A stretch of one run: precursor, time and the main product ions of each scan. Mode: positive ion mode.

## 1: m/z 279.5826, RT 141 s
- major: 259.063,268.070
- moderate: 143.001,171.006,178.070,184.071,185.012,185.081,192.079,193.054,197.081,201.004,202.048,211.079,223.057,226.053,249.033,250.070,251.072,259.787,260.162,263.044,263.101,263.250,264.796,277.076,277.095,277.103

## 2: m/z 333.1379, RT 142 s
- major: 137.061,167.072
- moderate: 89.066,123.037,135.124,138.063,151.048,151.076,157.098,161.095,165.068,168.080,169.072,181.063,183.080,186.053,200.108,211.073,213.175,271.095,271.100,272.110,283.061,288.101,297.220,300.206,303.122,315.122

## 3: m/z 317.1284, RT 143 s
- major: 178.061,182.056,185.080,194.058,197.082,209.082,227.093,235.099,263.091,281.105
- moderate: 166.065,167.070,169.050,177.054,181.086,192.077,195.064,198.083,203.071,208.070,210.089,219.099,223.096,234.088,248.065,251.095,282.108,299.117

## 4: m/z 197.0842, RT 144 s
- major: 125.061,139.074,151.039,153.088,156.961,166.061,179.071,181.087
- moderate: 95.050,110.009,111.082,119.096,125.098,126.064,129.058,135.081,140.993,148.026,161.097,163.075,167.037,168.855,169.044,175.052,178.081,179.108,181.124,195.058

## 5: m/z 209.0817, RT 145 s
- major: 209.080
- moderate: 90.978,99.043,107.097,151.054,158.063,162.054,176.018,177.004,180.049,183.039,186.969,187.130,190.081,191.108,193.079,193.119,197.093,200.040
- minor: 95.053,121.065,129.971,135.105,143.996,149.060,184.974,196.046,196.071

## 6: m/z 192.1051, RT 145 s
- major: 192.102
- moderate: 189.076
- minor: 105.139,105.963,106.047,115.116,118.029,145.048,145.949,147.055,147.122,149.955,150.089,150.951,151.061,155.032,155.993,157.014,160.046,161.039,161.068,162.070,169.080,169.951,172.051,175.027,182.197,190.120

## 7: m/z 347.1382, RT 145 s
- major: 154.068,185.082,186.087,297.954
- moderate: 127.036,141.092,151.039,153.074,174.969,204.085,211.050,217.045,223.118,234.107,238.128,244.120,246.036,250.070,264.113,265.071,273.082,280.092,291.161,293.192,299.134,320.114,325.094,345.164

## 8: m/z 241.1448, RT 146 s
- major: 241.141
- moderate: 85.031,101.073,102.088,108.946,111.084,113.062,123.079,138.084,139.074,155.067,161.059,163.109,170.987,176.999,179.070,204.139,205.053,207.153,219.090,221.022,221.049,222.088,223.076,223.133,224.145,225.152,230.041

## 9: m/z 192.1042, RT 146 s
- major: 192.102
- moderate: 105.074,105.967,107.958,109.996,110.060,118.970,127.052,127.074,128.020,129.049,147.076,149.054,149.960,150.060,152.009,155.104,159.063,160.076,167.977,168.070,171.040,172.052,180.049,180.078,181.070,182.939,189.073

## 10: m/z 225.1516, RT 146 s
- major: 85.030,107.084,109.101,121.100,123.116,124.117,167.068,207.137,208.144
- moderate: 86.032,99.042,101.966,103.048,117.984,125.112,129.067,143.998,145.104,147.117,156.035,165.057,183.136,194.067,206.086,207.168,214.091,215.067,217.092

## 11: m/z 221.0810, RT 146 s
- major: 119.054,145.046,157.054,161.068,178.105,221.081
- moderate: 85.033,126.020,126.051,133.059,144.041,148.099,159.005,163.069,164.087,165.093,174.969,174.995,179.142,180.078,184.136,190.049,191.076,197.006,198.972,202.072,213.076,219.052

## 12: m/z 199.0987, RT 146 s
- major: 91.052,96.956,98.977,109.098,111.084,115.961,119.037,121.063,121.109,125.067,135.085,140.050,140.106,141.097,151.047,153.044,158.969,163.069,166.066,168.054,175.053,176.967,177.039,181.014,181.086,183.066,183.141
- moderate: 179.044

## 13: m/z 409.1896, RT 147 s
- major: 136.125,178.073,179.089,191.064,227.053,228.160,237.100,241.138,244.123,251.125,252.139,253.116,254.124,273.026,274.079,285.040,298.002,310.103,314.114,315.064,325.363,335.022,343.058,367.066,369.029,374.250,391.150,407.214

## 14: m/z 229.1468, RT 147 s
- major: 95.051,99.044,101.968,109.061,111.082,151.110,152.112,153.094,159.078,159.978,166.120,169.124,170.117,171.099,186.963,187.068,193.118,198.136,211.092,211.135
- moderate: 96.053,123.077,127.112,147.115,159.028,168.951,173.125,181.944

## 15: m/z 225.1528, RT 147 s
- major: 85.030,98.960,104.038,107.085,123.078,123.115,127.973,139.078,141.057,143.996,151.076,159.969,160.984,161.967,171.068,177.052,178.086,179.102,181.052,183.032,189.133,191.076,194.089,205.088,207.137,214.073,215.035,225.150

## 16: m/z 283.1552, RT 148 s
- major: 223.088,265.138,283.153
- moderate: 95.084,99.047,121.104,125.096,129.051,129.090,139.110,147.081,149.098,153.093,157.103,167.031,167.109,170.088,188.067,217.021,221.039,224.087,229.013,236.065,240.140,264.054,267.166,270.189,281.139

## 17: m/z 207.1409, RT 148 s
- major: 84.960,119.080,125.986,149.094,150.100,151.076,163.035,163.084,163.119,166.127,167.016,167.075,171.110,171.996,175.098,176.978,177.081,181.049,183.055,186.078,189.084,189.132,195.061,196.091,200.085
- moderate: 145.987

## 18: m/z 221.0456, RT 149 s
- major: 93.069,97.064,98.973,114.063,129.960,133.066,133.103,147.117,149.060,161.097,170.052,170.075,174.104,174.990,176.108,177.993,183.039,186.089,189.090,191.126,193.018,197.081,198.072,201.959,205.082,208.094,210.105,211.070

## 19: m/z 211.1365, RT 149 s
- major: 99.045,113.024,130.976,137.079,139.986,148.051,150.101,152.053,157.049,157.106,164.094,165.116,167.016,167.065,169.119,170.060,176.105,179.073,180.068,181.055,190.073,191.068,193.090,193.133,194.143,198.058,200.054,211.140

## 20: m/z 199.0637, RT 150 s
- major: 109.061,111.117,123.079,124.050,126.026,135.083,136.086,140.048,140.106,144.025,148.043,151.066,153.056,155.074,158.040,163.107,164.081,169.036,176.981,181.055,181.084,181.128,181.156,185.050,189.780,196.055,197.076,199.061

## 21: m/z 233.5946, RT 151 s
- major: 98.975,147.117,158.999,177.008,207.138,213.075,219.017,222.085,231.086
- moderate: 97.025,121.107,153.096,161.129,165.121,171.003,176.076,183.069,192.070,194.058,197.014,200.088,203.058,205.082,213.259,215.073,222.008,224.085,232.092

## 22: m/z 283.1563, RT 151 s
- major: 283.153
- moderate: 193.085,211.099,265.144
- minor: 97.070,108.082,123.046,125.099,141.050,145.075,151.080,168.079,181.087,183.106,195.073,205.048,205.122,207.148,209.128,217.121,221.113,242.143,249.111,262.098,264.096,264.161,266.141,281.130

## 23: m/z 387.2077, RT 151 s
- major: 149.096,189.129,207.138,208.142,225.152
- moderate: 95.086,119.079,123.084,145.052,151.147,161.126,163.109,165.127,179.146,182.057,207.068,209.152,213.107,232.007,272.146,306.100,307.142,348.071,359.235,367.202,371.240,372.233,385.217

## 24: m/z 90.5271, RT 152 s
- major: 79.018,88.024
- moderate: 80.018
- minor: 88.094

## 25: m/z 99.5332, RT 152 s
- major: 88.010,89.004,97.027,97.049,97.119

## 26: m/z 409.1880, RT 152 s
- major: 268.088,278.160,349.179,407.193,409.183
- moderate: 84.961,97.062,101.051,124.137,167.065,181.041,187.096,207.100,211.099,232.071,238.014,238.995,245.144,249.113,249.155,272.182,278.084,279.162,295.148,299.082,331.143,360.235,394.266

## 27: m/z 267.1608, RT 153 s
- major: 133.098,249.113,250.114,267.158
- moderate: 79.024,87.051,99.045,99.082,121.067,133.064,159.081,160.053,175.029,175.071,178.084,191.776,199.020,204.078,209.074,221.151,224.037,227.080,227.137,228.053,233.112,259.088,261.070,264.080

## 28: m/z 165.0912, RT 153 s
- major: 125.993,133.034,153.064,165.091
- moderate: 79.017,84.961,123.002,123.039,123.081,125.032,131.051,131.964,135.082,142.040,145.999,148.097,152.088,158.005,163.023
- minor: 126.160

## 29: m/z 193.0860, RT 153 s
- major: 140.038,193.084
- moderate: 113.069,115.965,123.044,128.018,129.140,136.069,141.095,142.056,146.939,148.145,151.950,153.044,156.969,157.079,161.042,168.964,169.977,173.157,174.088,175.079,175.108,177.092,182.017,183.052
- minor: 165.879

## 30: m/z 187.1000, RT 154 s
- major: 123.081,169.087,187.098
- moderate: 83.046,95.047,95.086,96.088,99.079,103.058,105.073,113.060,124.085,125.097,127.962,141.091,151.075,152.084,159.960,162.995,163.970,165.049,169.039,170.087,172.048,172.075,175.066,179.036,180.977

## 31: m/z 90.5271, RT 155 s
- major: 79.019,79.515,88.023,88.529,90.523

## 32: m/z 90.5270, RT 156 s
- major: 75.014,79.017,88.006,88.023
- moderate: 79.056

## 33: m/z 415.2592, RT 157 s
- major: 89.062,133.088,134.087,165.057,177.114,178.122,221.134,231.008,241.102,300.723,303.106,315.100,321.162,335.128,340.065
- moderate: 161.027,209.163,220.025,253.113,260.021,284.177,296.102,303.074,305.094,311.096,319.101,325.119,327.071

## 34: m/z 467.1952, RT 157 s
- major: 251.124,283.150,467.192
- moderate: 124.999,151.045,153.124,181.048,184.047,191.068,227.089,237.125,239.072,253.086,255.117,267.153,268.077,269.010,287.120,307.117,314.094,319.143,323.166,345.100,382.057,386.141,435.164,449.164,460.234

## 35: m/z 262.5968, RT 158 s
- major: 107.087,143.104,163.112,169.917,170.120,170.894,180.942,181.127,188.098,190.063,191.046,192.046,198.125,199.020,206.086,209.112,211.135,212.066,217.051,225.147,225.820,230.074,242.072,242.100,244.154,251.082,251.116,255.150

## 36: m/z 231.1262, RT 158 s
- major: 83.090,95.085,99.043,107.089,123.080,124.037,127.083,137.098,141.101,142.063,147.122,148.128,149.096,157.085,159.094,164.092,169.052,169.083,175.098,177.091,195.125,198.125,210.074,212.078,212.136,213.113,221.072,227.065

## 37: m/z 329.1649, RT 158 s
- major: 107.049,145.052,149.097,173.059,203.075,275.130
- moderate: 97.029,123.119,147.040,149.063,150.096,173.099,185.043,187.081,191.111,191.131,193.048,209.123,215.066,215.103,216.115,233.003,233.117,256.124,258.143,276.129,298.089,320.656

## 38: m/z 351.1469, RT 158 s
- major: 351.145
- moderate: 123.077,123.095,155.107,157.094,167.029,177.052,181.014,186.037,187.105,193.059,193.088,207.090,209.114,210.135,241.160,250.075,254.051,255.080,267.035,279.067,283.999,286.073,312.079,319.118,321.070,326.693,332.216

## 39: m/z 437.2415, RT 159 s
- major: 437.237
- moderate: 99.043,135.117,163.109,210.129,217.154,223.062,229.034,237.100,239.130,240.107,250.086,251.127,255.997,263.124,267.135,269.137,274.083,295.136,325.058,325.087,355.094,369.121,372.659,397.105,405.197,412.157,421.159

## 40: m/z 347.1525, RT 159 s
- major: 211.077,225.093,253.081,293.173
- moderate: 91.043,178.077,179.004,182.999,189.169,201.052,203.078,223.169,224.088,233.006,250.099,251.111,265.130,270.048,281.180,282.114,300.110,302.102,311.132,319.190,331.129,331.197,338.100,345.059

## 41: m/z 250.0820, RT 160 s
- major: 250.079
- moderate: 107.051,115.039,133.051,173.015,193.063,194.048,231.014,232.077
- minor: 87.039,99.039,108.053,128.018,128.063,148.046,152.990,163.039,175.052,184.131,185.040,186.059,203.043,209.077,223.065,226.056,233.112,233.162,241.113

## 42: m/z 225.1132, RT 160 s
- major: 225.113
- moderate: 93.069,99.045,113.961,125.094,133.103,139.097,145.061,146.079,147.116,149.097,151.114,155.033,161.123,167.070,170.039,175.093,177.068,181.055,183.095,184.096,186.086,193.049,193.082,195.025,207.136,208.100,209.159

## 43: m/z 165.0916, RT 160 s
- major: 84.961,85.035,95.086,98.978,99.047,107.053,107.093,109.054,116.975,117.958,121.104,125.099,125.982,133.025,133.066,134.094,142.063,143.996,144.058,149.074,149.118,153.044,155.063,157.031,165.092
- moderate: 156.050

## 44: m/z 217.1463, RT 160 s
- major: 97.068,101.061,103.060,105.033,108.094,125.094,127.016,153.054,153.090,155.124,157.089,159.076,159.970,164.118,167.068,168.080,173.141,181.081,183.106,184.050,186.051,186.075,190.107,199.093,206.075,207.096,215.068,217.142

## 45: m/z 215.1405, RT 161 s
- major: 118.055,126.040,142.052,152.029,154.124,155.126,172.135,179.100,203.109,205.079
- moderate: 85.064,103.037,124.088,126.096,136.932,151.118,152.105,155.162,169.026,173.130,175.029,181.084,181.130,187.057,194.048,197.129,198.127,206.107

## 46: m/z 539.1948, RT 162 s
- major: 193.085,207.103,283.159,498.495,507.489,509.999,539.191
- moderate: 147.043,167.070,168.073,181.047,191.079,211.059,228.080,244.151,251.126,253.098,265.097,269.032,287.117,311.134,321.966,348.150,386.477,446.160,458.085,494.201,498.999

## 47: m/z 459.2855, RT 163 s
- major: 133.088,177.112,247.089,267.159,271.118,459.279
- moderate: 89.061,137.021,149.097,216.132,221.144,227.122,237.107,253.079,258.138,271.080,272.067,287.077,297.107,305.096,327.217,337.137,339.122,348.677,371.215,416.258,429.173,457.237

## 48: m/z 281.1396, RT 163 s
- major: 86.097,89.056,97.066,103.076,109.096,113.062,116.972,134.067,135.967,154.048,161.060,161.095,167.070,179.070,180.092,186.091,196.995,203.049,220.040,223.100,225.087,228.119,241.123,251.082,261.043,261.114,263.231,271.047

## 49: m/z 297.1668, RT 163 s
- major: 131.050,250.155,254.069,272.088,279.138,297.167
- moderate: 111.950,134.064,135.119,169.078,177.057,209.048,209.071,212.986,220.114,221.054,229.025,230.092,239.062,239.233,247.077,251.132,257.242,258.083,263.074,267.138,273.082,281.088

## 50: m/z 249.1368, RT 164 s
- major: 111.082,139.077,151.074,157.087,167.111,175.100,213.113,231.125
- moderate: 83.087,95.090,107.052,139.114,140.120,145.039,149.097,158.118,168.114,171.011,177.091,179.102,185.114,203.035,210.065,214.117,220.206,228.083,230.105,230.799

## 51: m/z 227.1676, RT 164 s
- major: 99.041,123.080,127.115,209.155,210.160
- moderate: 94.072,109.103,111.084,114.031,123.115,125.059,127.077,137.051,141.111,151.110,155.072,161.060,163.110,169.082,184.985,191.176,192.143,203.129,206.079,208.144,209.118,214.074,227.164

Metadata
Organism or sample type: Homo sapiens
Instrument: maXis
Study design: Molecular traces left on hands and phones were sampled from volunteers, repeated 4 months after a first collection. The study asks how stable personal skin and lifestyle chemistry is on hands and phones over time.
Extract: ethanol-water (1:1)
Material: phone surface swab
Time: 4 months after first collection (Time2)
Method: maXis Impact, ESI positive
Title: Trace detection 10 volunteers 4 months later Time2
Accession: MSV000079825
